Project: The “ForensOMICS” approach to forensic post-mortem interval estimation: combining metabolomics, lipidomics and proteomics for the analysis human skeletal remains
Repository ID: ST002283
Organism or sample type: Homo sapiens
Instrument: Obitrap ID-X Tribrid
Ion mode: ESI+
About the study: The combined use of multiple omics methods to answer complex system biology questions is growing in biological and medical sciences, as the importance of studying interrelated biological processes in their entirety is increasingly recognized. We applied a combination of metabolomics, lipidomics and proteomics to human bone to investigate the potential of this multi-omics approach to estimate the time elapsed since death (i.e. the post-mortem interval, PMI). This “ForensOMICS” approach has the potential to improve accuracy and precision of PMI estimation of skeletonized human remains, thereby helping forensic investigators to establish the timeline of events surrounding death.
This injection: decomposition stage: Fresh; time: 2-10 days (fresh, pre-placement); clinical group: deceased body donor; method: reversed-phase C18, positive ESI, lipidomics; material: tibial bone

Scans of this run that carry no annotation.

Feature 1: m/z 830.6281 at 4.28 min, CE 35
541.6421  80
436.0341  100
374.8278  98
227.1045  81
168.1678  82
92.0693  51
90.0689  43
89.0709  40

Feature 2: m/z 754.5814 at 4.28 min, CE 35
731.4248  99
569.8176  95
379.7844  100
252.1098  95
176.0035  83
149.8459  72
141.9364  71
129.1294  61
89.0595  67

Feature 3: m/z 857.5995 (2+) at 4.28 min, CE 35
859.6108  3
837.9307  1
831.3434  1
441.3351  2
441.2982  100
317.7982  1
315.1564  2
188.8743  1
173.4630  7
147.3773  1
147.3681  1
147.3588  4
147.3493  1
147.3388  1
147.3295  1

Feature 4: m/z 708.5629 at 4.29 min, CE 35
708.5679  11
663.4584  4
607.3945  2
551.3306  1
495.2715  4
439.2073  3
383.1449  3
227.2023  100
227.1822  3
133.0870  2
95.0858  1
89.0601  1

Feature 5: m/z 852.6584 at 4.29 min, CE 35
666.1658  99
283.2631  100
242.2179  97
225.0288  94
179.8832  99
164.9496  85
157.8460  84
138.1485  64
107.8636  63
106.0509  58
99.9347  56

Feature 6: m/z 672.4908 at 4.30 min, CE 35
460.2847  1
459.2823  2
335.2200  2
184.0734  100
177.1120  2
153.8889  1
133.0859  3
124.9998  6
104.1071  2
103.0388  1
89.0596  4
87.0442  1
86.0963  10

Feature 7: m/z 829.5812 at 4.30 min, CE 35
829.5809  67
753.3558  28
484.2765  25
220.0005  21
219.1741  100
190.0963  22
184.0734  35
143.0768  18
110.8889  17
94.0668  12

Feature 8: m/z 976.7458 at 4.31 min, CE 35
976.7447  100
873.4633  62
765.5698  56
617.2955  59
597.0121  59
380.3684  62
354.9273  55
293.2105  94
221.0520  60
138.8484  40
133.0853  49
131.1068  43
125.9682  38

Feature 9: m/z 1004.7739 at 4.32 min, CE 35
894.3326  100
550.9932  100
482.6833  100
312.9217  79
257.1060  86
205.1037  77
149.0071  67
124.0549  62
119.9579  62
102.0811  43

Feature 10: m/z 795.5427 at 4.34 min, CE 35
795.5444  100
644.7227  12
605.3925  12
528.7441  13
335.1715  13
279.8675  12
198.0792  10
187.8034  10
185.9245  9
139.9091  10
122.8467  8
115.9977  7
114.1215  7
110.0640  7
93.9098  6

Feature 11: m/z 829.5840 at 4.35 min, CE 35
805.5040  77
352.7191  66
291.2956  66
285.1082  68
234.9178  64
219.1745  100
128.9522  55
114.9525  41
112.1271  41
100.1172  43

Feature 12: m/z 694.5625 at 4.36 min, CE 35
550.6177  85
525.0490  89
507.2757  97
462.9592  87
337.2707  99
283.7149  84
247.7230  81
234.1853  77
213.8302  88
200.9337  84
188.1903  95
110.1237  78
89.0596  100

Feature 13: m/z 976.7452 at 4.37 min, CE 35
976.7327  100
367.3816  75
266.2960  81
194.2158  56
167.0855  68
144.1019  64
127.1291  48
115.0068  45
114.0423  44

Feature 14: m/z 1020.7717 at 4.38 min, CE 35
455.3763  93
330.8095  100
299.7183  87
170.8302  62
158.0395  75
152.1715  62
145.8832  69
141.1606  62
134.9156  59
124.0996  60

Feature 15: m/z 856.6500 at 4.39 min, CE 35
240.9792  100
210.0999  83
206.1240  83
161.8237  84
135.0800  72
131.9946  77
113.1221  64
109.0642  50
108.9841  50
94.0369  44
92.9620  39

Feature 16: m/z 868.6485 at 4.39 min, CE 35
829.0416  83
749.0910  100
215.2576  71
176.1266  67
160.0766  80
133.1416  53
113.1507  47

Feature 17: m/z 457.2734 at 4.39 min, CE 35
305.2387  94
304.8498  96
210.0329  97
150.8808  100
126.1179  90

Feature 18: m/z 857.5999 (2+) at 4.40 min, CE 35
859.6135  3
441.2982  100
315.1568  2
173.4588  6
147.3684  1
147.3588  3
147.3482  1

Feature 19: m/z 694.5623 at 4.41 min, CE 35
631.4934  73
560.9638  55
458.7708  64
339.2900  85
308.0407  63
296.8767  51
293.2112  100
146.0500  62
93.0968  52

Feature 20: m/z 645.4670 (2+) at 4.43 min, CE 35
828.8732  1
647.4871  100
559.3909  3
463.0395  1
391.2473  3
335.2199  4
212.8899  1
173.4610  11
147.7699  1
147.4098  2
147.3912  1
147.3832  2
147.3743  2
147.3629  2
147.3536  4
147.3424  2
147.3256  1
147.3079  1
142.2549  1
133.0853  2
128.4652  1
121.5112  1

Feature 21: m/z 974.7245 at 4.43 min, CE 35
933.3101  100
860.8785  90
818.5273  93
671.8138  91
556.3756  82
542.0158  90
492.0809  95
383.7912  83
376.8407  80
211.8340  71
171.9548  76
134.1449  60
118.8833  45
116.1399  51
109.8796  52
109.8678  48
108.9952  46

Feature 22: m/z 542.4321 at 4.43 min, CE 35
542.4307  1
429.3689  2
165.0909  3
114.0661  100
89.0596  1

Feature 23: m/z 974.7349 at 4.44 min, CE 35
592.0530  93
546.3908  98
384.0551  100
329.9919  87
299.0883  99
224.2168  77
133.0278  60
108.1408  48

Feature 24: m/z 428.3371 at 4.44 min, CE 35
378.6386  16
276.7420  17
181.9048  16
173.4667  40
173.4572  100
131.7506  17
111.0935  17
98.6362  17
91.7259  16
89.5192  20
82.8431  15
75.5598  16
74.7600  16
71.8656  18
71.3055  22
70.6885  17

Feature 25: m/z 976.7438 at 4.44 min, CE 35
976.7451  100
677.7773  47
623.9449  49
292.9703  43
219.0991  37
192.8708  40
107.0853  29

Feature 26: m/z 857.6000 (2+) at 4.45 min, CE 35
859.5888  1
441.3351  2
441.2982  100
315.1570  2
173.4628  7
173.4536  2

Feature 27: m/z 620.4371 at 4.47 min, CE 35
620.4404  100
603.4100  22
491.2861  11
416.4322  9
277.2159  20
233.1908  13
227.1998  9
177.1114  10
133.0859  19
89.0596  30

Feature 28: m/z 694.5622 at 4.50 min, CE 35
679.4766  28
557.2747  32
533.4163  100
493.3896  49
404.7928  29
339.2892  39
287.2097  31
245.2552  28
148.0471  28
138.1423  24
101.0860  26
85.9115  27
81.0699  34

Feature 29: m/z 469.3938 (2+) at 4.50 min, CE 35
762.2335  11
523.3368  16
469.3897  32
452.3668  77
330.0312  12
284.1786  92
283.1752  97
261.0070  9
239.3798  10
215.3237  9
203.0315  100
198.9820  8
196.1258  9
177.1124  34
173.4654  38
173.4559  36
159.4594  10
156.1526  8
150.8143  9
147.3783  13
147.3688  18
147.3597  31
147.3491  18
147.3391  10
134.0891  13
133.0858  73
122.4450  7
116.3194  8

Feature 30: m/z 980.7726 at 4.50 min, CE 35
739.3215  100
734.6978  86
599.1321  88
468.1483  93
283.2051  83
268.7061  77
254.2782  75
141.1055  65
134.1310  53
124.1551  59

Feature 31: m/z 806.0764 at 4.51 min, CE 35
324.7107  61
303.7020  58
288.8925  56
282.1635  68
255.1605  56
227.7880  52
216.8441  63
193.8953  49
188.9360  57
177.1122  77
153.0195  43
133.0859  100
113.8450  37
111.0100  39
89.0597  98

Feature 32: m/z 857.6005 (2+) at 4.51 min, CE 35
1338.3546  2
796.2078  2
555.6927  2
516.9402  2
441.2982  100
315.1569  2
279.5136  1
264.4562  1
237.2189  2
215.1191  1
205.3373  1
173.4623  13
169.5712  1
163.6534  1
147.8294  1

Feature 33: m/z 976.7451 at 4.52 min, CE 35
774.7966  85
690.2178  100
329.6990  77
301.1990  81
249.8387  81
245.8002  100
217.8343  77
211.0629  70
200.0882  81
133.1006  77
121.1009  53
112.8957  55
108.9782  51
107.0858  59
102.9646  59

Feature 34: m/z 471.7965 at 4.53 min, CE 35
462.4207  53
348.1242  53
104.8582  55
89.0597  100
74.9247  49
68.0034  53

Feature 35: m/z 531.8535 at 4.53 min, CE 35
515.3585  100
449.8171  43
318.8159  54
233.1895  42
210.9048  37
89.0596  79
83.0033  37

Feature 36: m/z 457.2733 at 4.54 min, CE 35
457.2797  100
423.9675  58
338.8271  60
249.7279  56
167.0995  62
130.0111  52

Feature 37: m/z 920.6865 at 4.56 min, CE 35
782.0002  94
706.7205  97
560.4365  83
318.8819  100
202.9680  79
197.0556  76
141.0039  60
104.9110  45
99.9681  53
93.9992  42

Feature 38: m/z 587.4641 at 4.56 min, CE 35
161.0710  38
133.0859  73
89.0596  100
79.0026  38

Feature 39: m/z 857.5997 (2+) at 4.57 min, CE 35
1494.2670  2
1494.0341  2
859.6086  5
833.4701  2
653.2416  2
441.2981  100
435.7594  2
425.5339  2
365.3003  1
360.4236  2
328.3029  2
292.7395  2
232.6319  2
201.8899  1
196.8864  2
188.4999  1
182.0762  2
173.4658  5
173.4561  6
171.8165  2
156.2312  1
147.4079  1
147.3802  2
147.3704  2
147.3606  5
147.3505  3
147.3407  1
147.3311  1

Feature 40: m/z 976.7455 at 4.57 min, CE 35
976.7461  100
782.5963  50
767.5818  70
735.7817  64
517.7125  55
514.6152  63
367.4086  55
326.6842  50
278.9277  47
277.2153  50
131.0853  48
130.9955  39
121.1008  36
101.9910  30

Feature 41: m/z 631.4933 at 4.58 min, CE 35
631.4889  100
378.9768  27
293.2116  38
270.9313  26
143.0529  25
139.9486  25
133.0856  30
89.0598  54

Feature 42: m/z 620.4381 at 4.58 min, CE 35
620.4413  100
603.4103  36
419.0489  14
277.2162  28
270.7883  17
233.1902  19
227.2001  35
158.1827  15
133.0858  35
114.1168  14
89.0595  47
88.9836  17
78.0572  17

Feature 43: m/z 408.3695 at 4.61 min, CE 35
352.1965  44
295.1766  48
196.1268  67
195.1230  90
130.8475  42
100.0918  52
93.9824  50
89.0597  100
80.9477  75

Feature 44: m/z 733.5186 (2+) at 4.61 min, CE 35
1240.7369  3
1128.0959  3
833.5308  2
735.5658  26
735.4896  5
516.4825  3
509.6112  3
459.7747  3
438.5088  2
364.0173  2
340.5442  2
228.1095  2
204.0789  2
184.0735  100
173.4582  15
164.8943  2
150.2048  2
147.5425  2
147.3804  2
147.3722  2
147.3621  7
147.3519  5
147.3429  3
133.0860  3
128.9010  2

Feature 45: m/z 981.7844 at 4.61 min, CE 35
721.0991  89
691.0422  90
493.5637  95
484.4550  83
452.0539  93
441.8953  94
381.9879  100
313.1838  85
301.8527  88
277.7790  97
249.2205  81
146.1174  71
138.9547  64
110.8522  56

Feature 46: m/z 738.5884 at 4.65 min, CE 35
710.3559  97
678.5531  93
580.2998  84
531.6448  85
459.9341  100
170.2197  77
121.8315  65
94.9655  41
89.8790  42

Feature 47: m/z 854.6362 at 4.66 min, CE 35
563.0817  90
323.7049  100
195.7639  77
176.1551  86
139.0416  77
100.9093  54

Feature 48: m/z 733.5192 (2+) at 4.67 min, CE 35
735.7472  2
735.5652  22
629.4772  4
289.5005  2
262.7604  2
257.3203  2
245.6089  2
228.5225  2
218.3718  2
206.7418  2
184.0735  100
182.9505  2
177.1121  2
176.4985  2
173.4601  15
163.0795  2
162.6528  1
159.8009  2
137.4729  1

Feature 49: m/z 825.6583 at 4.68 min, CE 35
645.7827  54
555.1800  45
514.9770  47
349.2168  40
313.1471  39
302.3113  49
254.2330  47
184.0736  100
140.8698  35
103.1313  28
100.9232  25

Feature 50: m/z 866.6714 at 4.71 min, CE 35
747.9158  71
687.1219  62
634.1158  66
493.2622  62
490.7292  64
481.3834  57
316.1551  65
296.0984  63
269.9268  62
238.1146  55
177.1123  73
133.0857  100
127.8872  39
125.1563  41
103.0868  36
99.1324  33
95.0853  38

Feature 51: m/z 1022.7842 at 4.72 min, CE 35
947.2056  90
782.8346  93
767.3910  87
763.5672  100
663.0750  89
597.8486  88
504.0807  82
450.1092  82
386.0334  78
385.7968  83
352.8002  84
112.9259  49
112.1236  57
102.0021  49
